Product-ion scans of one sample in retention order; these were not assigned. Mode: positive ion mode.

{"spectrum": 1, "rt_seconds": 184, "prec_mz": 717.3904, "masses": [422.1946, 171.0455, 143.0819, 582.8038, 632.3398, 263.1196, 270.1267, 173.0609, 583.3034, 86.0495], "heights": [999, 877, 667, 647, 634, 574, 554, 525, 506, 463]}

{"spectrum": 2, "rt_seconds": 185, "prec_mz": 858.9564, "masses": [553.2958, 858.9572, 422.1949, 554.2996, 525.2988, 355.1849, 337.1728, 440.2084, 535.2849, 582.8023], "heights": [999, 973, 522, 344, 324, 288, 271, 233, 221, 197]}

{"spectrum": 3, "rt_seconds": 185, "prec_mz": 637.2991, "masses": [263.1187, 433.2001, 320.1446, 171.0446, 434.2041, 155.0468, 264.1219, 120.0406, 70.0131, 177.0703], "heights": [999, 845, 257, 245, 200, 180, 179, 123, 91, 87]}

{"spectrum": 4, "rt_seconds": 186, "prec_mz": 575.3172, "masses": [263.1188, 155.0477, 320.1451, 127.0474, 129.0643, 70.0129, 157.0630, 120.0403, 264.1220, 171.0446], "heights": [999, 485, 398, 268, 170, 159, 144, 136, 132, 129]}

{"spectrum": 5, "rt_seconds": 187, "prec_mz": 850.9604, "masses": [553.2958, 850.9598, 422.1952, 525.3005, 337.1728, 355.1856, 440.2067, 554.3015, 169.1022, 535.2860], "heights": [999, 979, 584, 337, 309, 307, 303, 271, 226, 213]}

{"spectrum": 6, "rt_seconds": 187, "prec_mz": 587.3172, "masses": [155.0474, 263.1190, 127.0474, 320.1454, 587.3186, 325.1715, 70.0130, 264.1222, 268.1462, 321.1490], "heights": [999, 708, 496, 482, 266, 151, 119, 114, 99, 94]}

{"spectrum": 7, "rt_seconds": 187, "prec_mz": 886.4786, "masses": [886.4801, 553.2971, 422.1956, 525.3000, 554.3007, 440.2061, 535.2847, 337.1744, 383.1828, 169.1024], "heights": [999, 926, 626, 323, 296, 293, 266, 260, 175, 169]}

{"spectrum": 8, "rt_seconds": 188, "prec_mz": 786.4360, "masses": [786.4358, 396.2505, 424.2472, 311.1554, 155.0476, 574.8060, 397.2534, 254.1281, 425.2507, 575.3069], "heights": [999, 882, 727, 429, 409, 256, 217, 207, 196, 179]}

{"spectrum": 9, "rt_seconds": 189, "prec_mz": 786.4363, "masses": [786.4362, 396.2512, 424.2469, 311.1558, 155.0475, 254.1290, 574.8042, 226.1301, 397.2554, 425.2519], "heights": [999, 908, 800, 481, 449, 295, 258, 248, 247, 227]}

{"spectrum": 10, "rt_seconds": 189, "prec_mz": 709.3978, "masses": [709.4011, 396.2519, 155.0468, 171.0449, 201.0976, 706.3232, 624.3409, 86.0489, 316.1363, 254.1297], "heights": [999, 888, 869, 740, 684, 677, 671, 670, 617, 607]}

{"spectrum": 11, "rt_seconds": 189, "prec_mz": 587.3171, "masses": [155.0479, 263.1193, 127.0477, 320.1448, 587.3195, 171.0456, 120.0409, 70.0131, 86.0492, 325.1736], "heights": [999, 730, 573, 489, 263, 229, 214, 201, 201, 176]}

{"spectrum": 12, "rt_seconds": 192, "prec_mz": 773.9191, "masses": [417.2050, 422.1941, 213.0974, 773.9198, 553.2965, 263.1193, 418.2114, 86.0491, 143.0813, 337.1751], "heights": [999, 455, 295, 253, 236, 230, 225, 215, 210, 188]}

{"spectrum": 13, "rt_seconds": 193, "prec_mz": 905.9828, "masses": [422.1946, 535.2857, 423.1995, 365.1697, 337.1729, 638.8406, 639.3417, 904.4435, 189.0591, 301.1360], "heights": [999, 402, 248, 237, 231, 231, 185, 157, 152, 134]}

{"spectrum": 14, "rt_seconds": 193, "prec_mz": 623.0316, "masses": [623.0327, 540.0027, 477.9837, 558.0139, 455.9807, 393.9602, 475.9867, 413.9670, 415.9638, 541.0035], "heights": [999, 747, 285, 241, 158, 148, 141, 95, 94, 69]}

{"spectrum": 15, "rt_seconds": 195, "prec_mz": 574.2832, "masses": [173.0603, 116.0300, 450.2131, 486.2068, 337.1750, 266.0947, 486.7097, 169.1016, 86.0486, 450.7144], "heights": [999, 741, 684, 598, 434, 397, 373, 344, 289, 257]}

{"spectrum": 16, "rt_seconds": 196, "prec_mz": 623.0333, "masses": [623.0319, 540.0033, 477.9841, 558.0148, 393.9607, 475.9876, 455.9809, 415.9641, 541.0062, 413.9678], "heights": [999, 755, 287, 271, 151, 143, 122, 101, 93, 84]}

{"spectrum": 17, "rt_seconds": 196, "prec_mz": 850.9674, "masses": [422.1949, 535.2850, 365.1717, 423.1998, 574.8071, 337.1721, 173.0611, 536.2855, 575.3109, 537.2972], "heights": [999, 363, 213, 207, 187, 174, 153, 138, 124, 123]}

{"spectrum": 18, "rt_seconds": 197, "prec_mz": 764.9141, "masses": [422.1947, 365.1684, 337.1724, 423.1983, 171.0439, 497.7637, 535.2830, 120.0409, 143.0827, 226.0958], "heights": [999, 313, 285, 279, 214, 180, 168, 162, 153, 127]}

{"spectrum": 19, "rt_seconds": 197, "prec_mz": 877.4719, "masses": [422.1943, 535.2852, 365.1727, 189.0576, 337.1751, 173.0616, 610.3219, 417.2027, 227.0787, 143.0818], "heights": [999, 390, 288, 284, 259, 227, 223, 221, 214, 196]}

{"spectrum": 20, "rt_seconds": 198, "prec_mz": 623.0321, "masses": [623.0317, 540.0023, 477.9837, 558.0148, 475.9879, 393.9602, 455.9805, 413.9672, 415.9646, 331.9390], "heights": [999, 794, 289, 283, 167, 161, 139, 105, 104, 91]}

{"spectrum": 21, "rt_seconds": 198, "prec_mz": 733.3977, "masses": [648.3425, 648.8461, 171.0444, 263.1179, 143.0820, 649.3491, 320.1464, 155.0482, 284.1425, 399.1779], "heights": [999, 687, 500, 348, 342, 280, 223, 211, 208, 196]}

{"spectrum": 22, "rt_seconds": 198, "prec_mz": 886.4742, "masses": [399.2140, 229.1306, 422.1963, 171.0447, 616.3083, 682.3820, 400.2178, 488.2443, 886.4739, 270.1246], "heights": [999, 309, 235, 227, 205, 200, 196, 185, 174, 148]}

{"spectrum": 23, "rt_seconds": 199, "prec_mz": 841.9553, "masses": [422.1945, 535.2859, 173.0610, 143.0824, 337.1745, 574.8054, 537.2945, 207.0886, 270.1259, 171.0434], "heights": [999, 515, 425, 419, 334, 320, 293, 287, 263, 255]}

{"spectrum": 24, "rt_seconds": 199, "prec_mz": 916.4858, "masses": [341.1683, 916.4899, 226.0946, 433.2015, 422.1950, 576.3027, 342.1674, 553.2927, 270.1226, 235.0833], "heights": [999, 534, 406, 332, 279, 233, 223, 173, 167, 141]}

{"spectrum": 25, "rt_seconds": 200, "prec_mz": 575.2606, "masses": [302.1334, 303.1367, 246.1020, 205.0706, 70.0128, 187.0576, 188.0418, 274.1003, 115.0089, 132.0429], "heights": [999, 211, 163, 145, 114, 85, 78, 77, 72, 69]}

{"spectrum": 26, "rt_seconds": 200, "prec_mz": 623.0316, "masses": [623.0328, 540.0026, 558.0135, 477.9828, 475.9882, 393.9603, 455.9796, 415.9640, 413.9689, 541.0037], "heights": [999, 748, 271, 270, 166, 161, 121, 109, 102, 72]}

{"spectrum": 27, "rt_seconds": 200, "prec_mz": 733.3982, "masses": [648.3424, 648.8452, 171.0453, 263.1210, 143.0828, 649.3433, 320.1455, 284.1420, 86.0493, 399.1825], "heights": [999, 901, 501, 465, 423, 364, 262, 232, 218, 212]}

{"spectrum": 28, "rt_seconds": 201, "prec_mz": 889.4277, "masses": [616.3096, 412.1891, 422.1975, 399.2126, 511.2624, 284.1233, 617.3123, 274.1011, 889.4312, 337.1707], "heights": [999, 839, 456, 431, 381, 363, 346, 259, 248, 200]}

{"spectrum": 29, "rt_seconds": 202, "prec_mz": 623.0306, "masses": [623.0321, 540.0027, 477.9837, 558.0141, 475.9866, 393.9589, 455.9816, 413.9656, 415.9626, 331.9402], "heights": [999, 822, 341, 294, 177, 175, 125, 116, 102, 91]}

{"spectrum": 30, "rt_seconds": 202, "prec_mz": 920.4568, "masses": [433.2006, 263.1184, 716.3647, 434.2033, 920.4607, 342.1523, 717.3674, 488.2461, 460.2503, 227.0799], "heights": [999, 292, 264, 233, 163, 132, 115, 108, 96, 93]}

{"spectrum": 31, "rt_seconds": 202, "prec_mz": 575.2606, "masses": [302.1333, 120.0399, 246.1019, 205.0700, 303.1363, 330.1667, 70.0123, 129.0641, 274.0988, 187.0550], "heights": [999, 306, 185, 165, 164, 159, 129, 117, 94, 92]}

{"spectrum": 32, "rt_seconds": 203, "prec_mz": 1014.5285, "masses": [213.0979, 439.2122, 1014.5255, 576.3016, 802.4034, 445.1979, 440.2142, 226.0936, 463.2139, 270.1249], "heights": [999, 529, 322, 291, 174, 158, 144, 133, 130, 125]}

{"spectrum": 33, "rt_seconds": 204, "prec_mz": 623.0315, "masses": [623.0323, 540.0023, 558.0143, 477.9839, 475.9884, 393.9608, 455.9804, 541.0040, 413.9677, 415.9636], "heights": [999, 789, 333, 314, 200, 191, 171, 110, 104, 96]}

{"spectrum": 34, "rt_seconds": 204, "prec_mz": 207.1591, "masses": [165.1066, 122.0437, 207.1590, 150.0791, 149.0713, 177.1077, 123.0503, 135.0545, 164.0979, 166.1095], "heights": [999, 672, 618, 213, 167, 134, 131, 129, 120, 100]}

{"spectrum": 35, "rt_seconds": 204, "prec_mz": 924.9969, "masses": [922.0151, 422.1958, 535.2829, 553.2935, 923.0244, 433.1996, 434.2039, 924.9937, 921.4602, 320.1449], "heights": [999, 934, 385, 351, 319, 268, 253, 247, 234, 222]}

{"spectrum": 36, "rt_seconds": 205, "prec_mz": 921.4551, "masses": [433.2017, 422.1976, 434.2028, 535.2859, 553.2952, 716.3614, 423.1965, 337.1715, 921.4534, 263.1199], "heights": [999, 859, 353, 315, 306, 265, 221, 205, 204, 198]}

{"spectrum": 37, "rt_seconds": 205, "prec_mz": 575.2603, "masses": [302.1323, 120.0401, 129.0629, 330.1670, 110.0285, 171.0433, 70.0127, 246.1032, 86.0484, 155.0475], "heights": [999, 402, 353, 265, 256, 239, 225, 220, 202, 177]}

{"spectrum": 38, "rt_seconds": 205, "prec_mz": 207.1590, "masses": [165.1061, 122.0437, 207.1595, 150.0799, 149.0723, 177.1078, 135.0545, 123.0507, 164.0978, 192.1342], "heights": [999, 728, 538, 224, 197, 149, 138, 136, 124, 98]}

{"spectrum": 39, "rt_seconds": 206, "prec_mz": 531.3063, "masses": [335.2231, 460.2448, 478.2564, 353.2343, 496.2679, 336.2261, 227.1191, 317.2099, 461.2490, 479.2591], "heights": [999, 716, 601, 446, 435, 233, 225, 217, 203, 198]}

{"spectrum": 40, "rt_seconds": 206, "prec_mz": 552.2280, "masses": [552.2279, 411.2427, 147.9683, 536.2590, 129.0630, 534.2161, 86.0486, 518.2511, 171.0458, 412.2448], "heights": [999, 198, 145, 125, 110, 69, 62, 53, 52, 50]}

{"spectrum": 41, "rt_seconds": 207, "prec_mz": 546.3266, "masses": [177.0719, 205.0707, 318.1669, 86.0485, 120.0403, 129.0629, 116.0284, 155.0475, 263.1223, 169.1073], "heights": [999, 805, 763, 755, 435, 363, 358, 258, 174, 156]}

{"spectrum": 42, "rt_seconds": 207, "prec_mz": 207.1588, "masses": [165.1063, 122.0437, 207.1589, 150.0802, 123.0503, 135.0548, 149.0718, 164.0976, 177.1098, 192.1330], "heights": [999, 859, 450, 218, 172, 168, 166, 154, 111, 103]}

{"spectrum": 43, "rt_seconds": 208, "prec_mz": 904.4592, "masses": [417.2054, 263.1195, 320.1451, 904.4669, 422.1966, 418.2106, 412.1887, 433.2007, 700.3624, 460.2531], "heights": [999, 393, 270, 264, 254, 248, 244, 236, 231, 201]}

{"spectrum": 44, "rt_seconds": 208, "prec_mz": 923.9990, "masses": [422.1954, 922.0164, 535.2838, 423.2007, 648.3444, 337.1713, 86.0488, 684.3705, 536.2831, 507.2858], "heights": [999, 856, 371, 317, 239, 187, 133, 133, 129, 126]}

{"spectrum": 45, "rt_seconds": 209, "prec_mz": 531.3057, "masses": [335.2230, 478.2585, 460.2444, 353.2324, 125.9835, 317.2089, 496.2651, 110.0290, 479.2610, 336.2278], "heights": [999, 538, 523, 367, 330, 313, 311, 262, 198, 163]}

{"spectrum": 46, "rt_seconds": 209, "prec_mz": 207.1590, "masses": [165.1069, 122.0438, 207.1585, 150.0803, 135.0549, 149.0723, 163.0915, 123.0501, 164.0977, 192.1337], "heights": [999, 559, 516, 255, 179, 145, 129, 126, 125, 115]}

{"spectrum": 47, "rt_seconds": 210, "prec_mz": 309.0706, "masses": [263.0620, 206.0574, 264.0637, 281.0752, 293.1483, 309.0721, 151.0141, 234.0558, 235.0620, 207.0643], "heights": [999, 226, 148, 134, 89, 78, 75, 70, 70, 65]}

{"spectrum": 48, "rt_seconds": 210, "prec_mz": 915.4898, "masses": [422.1950, 535.2813, 120.0402, 201.0959, 337.1704, 453.1568, 423.1966, 648.3397, 143.0838, 235.0861], "heights": [999, 448, 429, 279, 238, 221, 216, 214, 213, 184]}

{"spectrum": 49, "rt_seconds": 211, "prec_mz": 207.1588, "masses": [165.1065, 122.0442, 207.1591, 150.0803, 149.0725, 164.0987, 177.1092, 135.0555, 166.1092, 123.0496], "heights": [999, 698, 537, 235, 181, 173, 171, 150, 118, 96]}

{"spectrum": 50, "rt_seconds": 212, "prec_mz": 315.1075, "masses": [149.0256, 104.9890, 129.0645, 292.9689, 150.0265, 98.9317, 110.0278, 70.0135, 86.0488, 84.0322], "heights": [999, 353, 152, 97, 96, 87, 81, 81, 69, 66]}

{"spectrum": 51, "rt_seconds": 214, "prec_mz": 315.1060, "masses": [149.0250, 104.9907, 98.9312, 150.0309, 194.9710, 110.0278, 274.9559, 105.9950, 91.0066, 133.0636], "heights": [999, 534, 157, 148, 120, 80, 70, 67, 61, 61]}

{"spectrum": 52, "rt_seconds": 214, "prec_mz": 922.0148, "masses": [922.0178, 462.2605, 554.2437, 463.2651, 480.2722, 498.2874, 337.2385, 538.2785, 560.2515, 86.0493], "heights": [999, 485, 200, 153, 119, 97, 76, 73, 69, 65]}

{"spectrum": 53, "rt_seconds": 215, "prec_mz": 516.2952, "masses": [462.2612, 337.2390, 125.9826, 463.2648, 319.2272, 227.1191, 208.0373, 338.2426, 213.1377, 199.1205], "heights": [999, 633, 294, 281, 238, 235, 197, 165, 133, 121]}

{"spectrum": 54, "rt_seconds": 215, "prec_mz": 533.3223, "masses": [462.2611, 337.2390, 463.2641, 480.2720, 338.2424, 319.2266, 125.9828, 227.1189, 208.0374, 464.2615], "heights": [999, 390, 316, 116, 107, 102, 97, 93, 81, 78]}

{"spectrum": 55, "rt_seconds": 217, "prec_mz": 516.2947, "masses": [462.2617, 337.2391, 125.9826, 463.2648, 227.1190, 319.2265, 208.0374, 338.2420, 213.1375, 199.1198], "heights": [999, 634, 370, 318, 261, 239, 229, 168, 157, 142]}

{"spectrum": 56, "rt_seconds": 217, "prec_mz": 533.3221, "masses": [462.2609, 337.2389, 463.2640, 338.2417, 319.2273, 480.2720, 125.9827, 227.1193, 208.0373, 464.2627], "heights": [999, 394, 303, 112, 111, 108, 106, 86, 84, 77]}

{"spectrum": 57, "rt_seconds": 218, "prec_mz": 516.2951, "masses": [462.2610, 337.2392, 463.2646, 125.9827, 319.2271, 227.1190, 208.0375, 338.2422, 213.1374, 209.1058], "heights": [999, 580, 326, 324, 253, 237, 199, 178, 136, 129]}

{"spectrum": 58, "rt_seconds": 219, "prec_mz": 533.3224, "masses": [462.2610, 337.2389, 463.2640, 480.2737, 319.2269, 338.2421, 125.9825, 227.1191, 464.2615, 208.0378], "heights": [999, 392, 310, 117, 110, 107, 96, 94, 80, 67]}

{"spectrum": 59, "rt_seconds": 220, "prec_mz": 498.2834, "masses": [462.2627, 337.2379, 125.9824, 227.1186, 208.0394, 463.2649, 199.1213, 213.1367, 319.2294, 209.1056], "heights": [999, 818, 508, 410, 380, 363, 350, 290, 285, 244]}

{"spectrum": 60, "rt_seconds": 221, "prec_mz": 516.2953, "masses": [462.2607, 337.2393, 125.9828, 463.2648, 227.1184, 319.2268, 208.0380, 338.2429, 213.1387, 199.1207], "heights": [999, 666, 344, 296, 248, 230, 228, 164, 158, 136]}

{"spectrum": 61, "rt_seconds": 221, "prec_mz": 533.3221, "masses": [462.2617, 337.2386, 463.2651, 125.9825, 338.2412, 319.2275, 480.2726, 208.0382, 227.1176, 464.2616], "heights": [999, 425, 309, 141, 128, 112, 107, 107, 103, 91]}

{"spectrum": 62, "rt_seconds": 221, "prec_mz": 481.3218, "masses": [335.2238, 428.2712, 353.2350, 410.2599, 446.2851, 336.2271, 317.2111, 227.1193, 429.2747, 447.2854], "heights": [999, 554, 475, 378, 373, 257, 256, 208, 151, 129]}

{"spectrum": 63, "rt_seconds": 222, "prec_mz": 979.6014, "masses": [462.2619, 480.2738, 464.2940, 446.2846, 463.2662, 498.2836, 337.2401, 554.2495, 499.2943, 560.2585], "heights": [999, 481, 414, 261, 252, 216, 162, 158, 157, 151]}

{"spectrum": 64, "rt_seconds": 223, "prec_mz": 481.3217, "masses": [335.2235, 428.2714, 410.2585, 353.2339, 446.2831, 317.2119, 336.2261, 227.1185, 464.2752, 253.1380], "heights": [999, 447, 367, 319, 311, 300, 268, 227, 201, 158]}

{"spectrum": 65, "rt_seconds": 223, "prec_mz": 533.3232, "masses": [462.2614, 337.2412, 463.2646, 338.2430, 147.9672, 464.2672, 129.0633, 120.0420, 86.0500, 125.9824], "heights": [999, 370, 317, 139, 130, 121, 118, 109, 108, 98]}

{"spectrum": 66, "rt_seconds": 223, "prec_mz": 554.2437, "masses": [554.2415, 536.2402, 502.2616, 147.9696, 129.0641, 110.0291, 484.2474, 538.2742, 120.0416, 159.0522], "heights": [999, 129, 106, 105, 101, 93, 91, 87, 80, 77]}

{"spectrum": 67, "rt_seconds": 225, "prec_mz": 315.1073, "masses": [149.0245, 104.9899, 98.9304, 150.0302, 129.0630, 145.0677, 194.9696, 105.9934, 292.9680, 134.9588], "heights": [999, 403, 135, 114, 101, 59, 59, 56, 56, 53]}

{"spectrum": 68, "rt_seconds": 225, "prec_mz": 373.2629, "masses": [355.2509, 213.1381, 159.0839, 356.2554, 145.0654, 133.0626, 147.0804, 119.0454, 107.0424, 121.0606], "heights": [999, 325, 249, 243, 233, 166, 162, 155, 144, 139]}

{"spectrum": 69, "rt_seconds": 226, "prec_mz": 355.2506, "masses": [355.2523, 107.0415, 147.0807, 145.0647, 105.0263, 133.0624, 159.0839, 213.1368, 93.0233, 161.0972], "heights": [999, 484, 332, 331, 321, 321, 319, 260, 255, 248]}

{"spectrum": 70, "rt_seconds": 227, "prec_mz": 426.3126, "masses": [355.2505, 356.2538, 337.2377, 213.1387, 145.0659, 147.0793, 199.1225, 373.2589, 245.1331, 149.0959], "heights": [999, 299, 111, 85, 63, 62, 55, 53, 52, 46]}

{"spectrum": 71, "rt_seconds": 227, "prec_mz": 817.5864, "masses": [355.2491, 373.2615, 356.2496, 86.0496, 374.2662, 70.0143, 389.2581, 207.0856, 356.3130, 189.0598], "heights": [999, 501, 289, 160, 125, 125, 111, 96, 85, 79]}

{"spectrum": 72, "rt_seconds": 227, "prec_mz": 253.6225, "masses": [227.0574, 181.0455, 209.0442, 194.9739, 116.9444, 98.9304, 134.9573, 176.9603, 84.0336, 110.0302], "heights": [999, 432, 296, 189, 156, 151, 122, 122, 73, 73]}

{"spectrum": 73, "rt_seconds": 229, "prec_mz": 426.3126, "masses": [355.2497, 356.2550, 337.2419, 387.1959, 213.1374, 353.2350, 159.0825, 173.1019, 157.0673, 84.0319], "heights": [999, 306, 179, 147, 124, 111, 99, 87, 81, 79]}

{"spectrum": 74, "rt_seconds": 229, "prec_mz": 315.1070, "masses": [149.0253, 104.9905, 150.0282, 129.0614, 194.9736, 98.9304, 110.0283, 130.0243, 292.9655, 120.0421], "heights": [999, 353, 115, 107, 90, 79, 64, 63, 62, 57]}

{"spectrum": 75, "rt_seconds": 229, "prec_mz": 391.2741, "masses": [355.2522, 213.1378, 159.0820, 148.9888, 147.0820, 145.0655, 356.2535, 95.0389, 129.0628, 70.0132], "heights": [999, 422, 329, 268, 250, 234, 229, 166, 151, 148]}

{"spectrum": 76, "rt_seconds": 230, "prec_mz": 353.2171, "masses": [353.2159, 129.0616, 110.0285, 70.0130, 351.1631, 171.0836, 351.2016, 155.0565, 247.0652, 231.0854], "heights": [999, 152, 143, 93, 71, 71, 69, 66, 66, 55]}

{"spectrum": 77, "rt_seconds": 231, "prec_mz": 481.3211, "masses": [412.2760, 337.2389, 413.2794, 430.2875, 319.2263, 227.1189, 158.0478, 338.2419, 209.1061, 213.1383], "heights": [999, 515, 205, 194, 187, 113, 95, 92, 82, 77]}

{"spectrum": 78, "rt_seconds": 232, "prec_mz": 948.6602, "masses": [466.3104, 430.2874, 412.2758, 448.2990, 467.3138, 488.2935, 431.2909, 413.2794, 449.3027, 337.2390], "heights": [999, 706, 609, 417, 291, 246, 195, 171, 121, 72]}

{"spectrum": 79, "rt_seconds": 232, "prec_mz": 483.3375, "masses": [412.2761, 337.2390, 413.2793, 319.2270, 430.2879, 338.2423, 227.1186, 158.0479, 213.1379, 209.1058], "heights": [999, 525, 318, 199, 160, 141, 127, 106, 90, 84]}

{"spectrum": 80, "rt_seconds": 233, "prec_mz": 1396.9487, "masses": [466.3102, 430.2872, 448.2989, 412.2764, 467.3135, 431.2911, 931.6329, 449.3026, 413.2799, 932.6381], "heights": [999, 638, 417, 403, 276, 179, 165, 129, 115, 86]}

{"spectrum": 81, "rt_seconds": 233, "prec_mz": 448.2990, "masses": [412.2762, 337.2384, 319.2269, 209.1051, 213.1386, 227.1189, 199.1223, 158.0477, 338.2416, 413.2794], "heights": [999, 863, 597, 381, 374, 334, 286, 235, 235, 219]}

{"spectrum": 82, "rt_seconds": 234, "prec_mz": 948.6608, "masses": [466.3101, 430.2878, 412.2759, 448.2992, 467.3139, 488.2936, 431.2911, 413.2790, 449.3024, 337.2384], "heights": [999, 655, 545, 391, 299, 205, 181, 159, 106, 65]}

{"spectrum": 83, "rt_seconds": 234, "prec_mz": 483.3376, "masses": [412.2762, 337.2391, 413.2790, 319.2272, 430.2877, 338.2421, 227.1191, 209.1066, 158.0480, 213.1380], "heights": [999, 509, 291, 181, 176, 162, 112, 99, 86, 83]}

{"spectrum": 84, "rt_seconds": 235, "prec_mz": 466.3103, "masses": [412.2759, 337.2390, 319.2271, 227.1188, 413.2794, 209.1063, 213.1381, 158.0476, 338.2429, 199.1204], "heights": [999, 796, 393, 293, 284, 230, 229, 224, 220, 211]}

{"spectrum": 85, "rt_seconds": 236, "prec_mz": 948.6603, "masses": [466.3107, 430.2874, 412.2757, 448.2981, 467.3138, 431.2914, 488.2939, 413.2799, 449.3023, 337.2385], "heights": [999, 717, 596, 388, 295, 193, 189, 155, 111, 74]}

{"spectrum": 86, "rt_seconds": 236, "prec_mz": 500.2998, "masses": [464.2768, 339.2548, 125.9826, 465.2806, 215.1543, 321.2427, 208.0369, 466.2784, 229.1352, 340.2583], "heights": [999, 415, 370, 333, 191, 163, 160, 111, 110, 109]}

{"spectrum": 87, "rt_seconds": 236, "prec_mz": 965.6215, "masses": [412.2759, 464.2767, 430.2881, 466.3092, 413.2798, 448.2996, 431.2897, 465.2794, 337.2396, 500.2983], "heights": [999, 706, 700, 320, 307, 253, 210, 201, 172, 107]}

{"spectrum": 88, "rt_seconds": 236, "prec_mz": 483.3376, "masses": [412.2753, 337.2385, 413.2798, 319.2263, 430.2875, 338.2426, 213.1383, 227.1190, 209.1072, 227.1561], "heights": [999, 661, 327, 243, 185, 177, 148, 145, 143, 87]}

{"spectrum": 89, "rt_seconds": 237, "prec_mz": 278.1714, "masses": [191.0568, 233.1096, 218.0838, 117.0286, 105.0261, 205.0741, 155.0517, 91.0077, 278.1723, 179.0550], "heights": [999, 753, 683, 639, 512, 458, 413, 412, 368, 337]}

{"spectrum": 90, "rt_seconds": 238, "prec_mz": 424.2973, "masses": [353.2354, 335.2222, 371.2465, 354.2382, 245.1319, 271.1502, 317.2112, 336.2265, 227.1185, 235.1253], "heights": [999, 491, 303, 275, 265, 228, 149, 144, 111, 108]}

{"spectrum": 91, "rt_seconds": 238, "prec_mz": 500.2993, "masses": [464.2766, 339.2549, 465.2817, 125.9827, 208.0379, 215.1526, 321.2438, 426.2920, 337.2392, 229.1713], "heights": [999, 436, 374, 325, 200, 188, 184, 136, 120, 110]}

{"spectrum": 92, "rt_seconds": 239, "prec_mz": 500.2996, "masses": [464.2761, 339.2544, 125.9826, 465.2803, 215.1545, 321.2431, 229.1346, 208.0368, 340.2587, 161.0988], "heights": [999, 429, 346, 298, 183, 182, 155, 151, 126, 116]}

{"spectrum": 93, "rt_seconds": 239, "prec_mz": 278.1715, "masses": [191.0572, 233.1091, 117.0289, 218.0832, 105.0262, 205.0744, 155.0515, 278.1715, 91.0075, 179.0546], "heights": [999, 997, 884, 694, 511, 498, 428, 425, 422, 413]}

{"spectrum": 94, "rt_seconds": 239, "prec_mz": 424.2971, "masses": [353.2348, 335.2226, 354.2379, 371.2489, 245.1314, 271.1495, 317.2116, 336.2252, 253.1386, 235.1258], "heights": [999, 390, 275, 269, 207, 187, 173, 156, 131, 117]}

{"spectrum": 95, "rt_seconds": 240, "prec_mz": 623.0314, "masses": [623.0320, 540.0027, 477.9826, 558.0129, 475.9871, 393.9605, 455.9811, 415.9611, 541.0080, 413.9664], "heights": [999, 852, 309, 257, 170, 167, 155, 106, 97, 82]}

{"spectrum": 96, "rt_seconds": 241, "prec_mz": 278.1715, "masses": [191.0570, 233.1094, 218.0846, 105.0262, 117.0288, 205.0740, 91.0072, 179.0558, 278.1726, 155.0518], "heights": [999, 783, 766, 588, 580, 574, 473, 394, 393, 372]}

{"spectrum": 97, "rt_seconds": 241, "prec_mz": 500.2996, "masses": [464.2766, 125.9822, 339.2552, 465.2802, 215.1561, 208.0366, 340.2566, 229.1344, 321.2369, 161.1003], "heights": [999, 480, 330, 258, 216, 193, 139, 138, 137, 99]}

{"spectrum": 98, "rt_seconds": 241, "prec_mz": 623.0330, "masses": [623.0330, 540.0036, 477.9843, 558.0161, 455.9801, 475.9871, 393.9604, 413.9702, 415.9628, 541.0074], "heights": [999, 752, 272, 253, 156, 141, 131, 95, 92, 74]}

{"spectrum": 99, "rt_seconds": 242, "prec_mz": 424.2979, "masses": [353.2354, 335.2231, 371.2472, 354.2372, 245.1320, 271.1499, 336.2246, 227.1197, 253.1391, 317.2107], "heights": [999, 411, 315, 248, 158, 152, 148, 116, 100, 90]}

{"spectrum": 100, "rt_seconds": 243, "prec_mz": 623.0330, "masses": [623.0325, 540.0022, 558.0140, 477.9825, 475.9867, 393.9613, 455.9799, 415.9629, 541.0077, 351.9482], "heights": [999, 772, 317, 257, 156, 150, 130, 113, 89, 70]}

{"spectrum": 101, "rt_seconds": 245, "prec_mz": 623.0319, "masses": [623.0315, 540.0029, 558.0140, 477.9832, 393.9601, 475.9865, 455.9798, 413.9669, 415.9633, 541.0038], "heights": [999, 810, 317, 301, 183, 161, 139, 94, 84, 74]}

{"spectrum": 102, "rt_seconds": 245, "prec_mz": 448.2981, "masses": [309.2415, 355.2513, 337.2397, 145.0651, 149.0989, 319.2278, 213.1374, 310.2477, 199.1212, 201.1329], "heights": [999, 566, 476, 468, 320, 242, 203, 191, 182, 166]}

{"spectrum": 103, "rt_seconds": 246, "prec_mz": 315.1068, "masses": [149.0248, 104.9899, 98.9288, 141.0946, 110.0302, 214.0052, 84.0336, 194.9697, 129.0640, 163.0786], "heights": [999, 530, 149, 134, 123, 119, 117, 103, 79, 74]}

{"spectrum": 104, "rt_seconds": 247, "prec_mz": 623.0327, "masses": [623.0327, 540.0028, 558.0156, 477.9836, 475.9889, 455.9803, 393.9601, 413.9644, 415.9638, 331.9399], "heights": [999, 733, 271, 243, 164, 136, 114, 103, 103, 88]}

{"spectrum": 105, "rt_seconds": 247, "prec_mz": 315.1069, "masses": [149.0241, 104.9907, 98.9313, 150.0325, 212.9877, 274.9598, 109.0591, 214.0084, 130.0291, 116.9470], "heights": [999, 473, 108, 91, 64, 62, 61, 55, 53, 49]}

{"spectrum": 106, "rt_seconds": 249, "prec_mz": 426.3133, "masses": [355.2507, 356.2542, 373.2630, 245.1312, 213.1386, 337.2384, 371.2469, 159.0837, 357.2581, 247.1467], "heights": [999, 276, 107, 66, 65, 49, 39, 38, 38, 36]}

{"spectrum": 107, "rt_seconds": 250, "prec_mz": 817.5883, "masses": [355.2508, 373.2628, 356.2542, 374.2663, 337.2387, 357.2577, 245.1314, 375.2687], "heights": [999, 545, 268, 153, 40, 35, 23, 21]}

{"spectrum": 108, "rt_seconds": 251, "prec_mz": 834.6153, "masses": [373.2627, 355.2507, 431.2690, 426.3136, 374.2661, 356.2536, 391.2737, 427.3162, 375.2686, 357.2566], "heights": [999, 990, 330, 322, 263, 260, 92, 86, 36, 35]}

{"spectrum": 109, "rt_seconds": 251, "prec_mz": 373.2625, "masses": [355.2509, 254.1814, 356.2541, 213.1381, 145.0654, 199.1206, 239.1568, 159.0834, 245.1322, 227.1557], "heights": [999, 239, 219, 174, 169, 163, 159, 157, 145, 132]}

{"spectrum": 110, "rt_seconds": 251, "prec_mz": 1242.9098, "masses": [426.3133, 373.2623, 817.5881, 355.2507, 431.2690, 427.3160, 374.2661, 818.5914, 391.2740, 356.2532], "heights": [999, 859, 374, 373, 275, 260, 223, 184, 137, 101]}

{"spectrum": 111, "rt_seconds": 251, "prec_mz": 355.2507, "masses": [355.2504, 159.0836, 133.0631, 145.0650, 119.0450, 147.0813, 213.1385, 105.0263, 199.1198, 211.1212], "heights": [999, 454, 450, 442, 400, 399, 303, 288, 283, 257]}

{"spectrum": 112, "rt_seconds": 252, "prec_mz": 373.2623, "masses": [355.2506, 356.2536, 254.1814, 239.1566, 159.0833, 213.1374, 199.1210, 245.1310, 145.0654, 227.1555], "heights": [999, 239, 219, 194, 175, 175, 162, 149, 146, 144]}

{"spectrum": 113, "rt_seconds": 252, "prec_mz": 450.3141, "masses": [414.2907, 339.2542, 321.2418, 201.1364, 415.2952, 215.1536, 158.0477, 175.1176, 161.0991, 340.2576], "heights": [999, 641, 336, 313, 305, 276, 256, 207, 194, 172]}

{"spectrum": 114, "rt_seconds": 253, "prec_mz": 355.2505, "masses": [355.2501, 147.0810, 119.0452, 159.0830, 145.0652, 185.1034, 213.1368, 199.1216, 107.0428, 211.1225], "heights": [999, 365, 302, 277, 225, 212, 209, 209, 207, 179]}

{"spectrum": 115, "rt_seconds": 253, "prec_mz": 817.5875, "masses": [355.2505, 373.2623, 356.2529, 374.2663, 337.2388, 357.2580, 375.2675], "heights": [999, 584, 228, 165, 51, 38, 34]}

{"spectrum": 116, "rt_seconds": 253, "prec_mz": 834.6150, "masses": [373.2625, 355.2503, 426.3134, 431.2688, 374.2657, 356.2536, 427.3172, 391.2739, 432.2715, 392.2779], "heights": [999, 945, 382, 323, 284, 244, 113, 98, 31, 28]}

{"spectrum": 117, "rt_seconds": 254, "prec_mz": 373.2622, "masses": [355.2508, 356.2545, 254.1813, 145.0655, 199.1208, 159.0836, 213.1379, 227.1560, 239.1574, 245.1316], "heights": [999, 267, 214, 169, 163, 161, 161, 153, 152, 122]}

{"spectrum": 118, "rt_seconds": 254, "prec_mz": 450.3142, "masses": [414.2916, 339.2550, 321.2424, 201.1372, 158.0481, 415.2973, 161.0994, 215.1537, 147.0810, 175.1183], "heights": [999, 625, 384, 270, 263, 256, 220, 220, 195, 187]}

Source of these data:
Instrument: impact HD
Study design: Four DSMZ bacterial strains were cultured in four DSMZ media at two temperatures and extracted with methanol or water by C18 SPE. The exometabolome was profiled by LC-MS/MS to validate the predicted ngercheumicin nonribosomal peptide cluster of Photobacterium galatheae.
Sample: setting: growth temperature 28 C; run type: medium control; extract: methanol; medium: DSMZ medium 514
Dataset: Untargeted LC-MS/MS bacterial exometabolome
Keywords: Natural products
Repository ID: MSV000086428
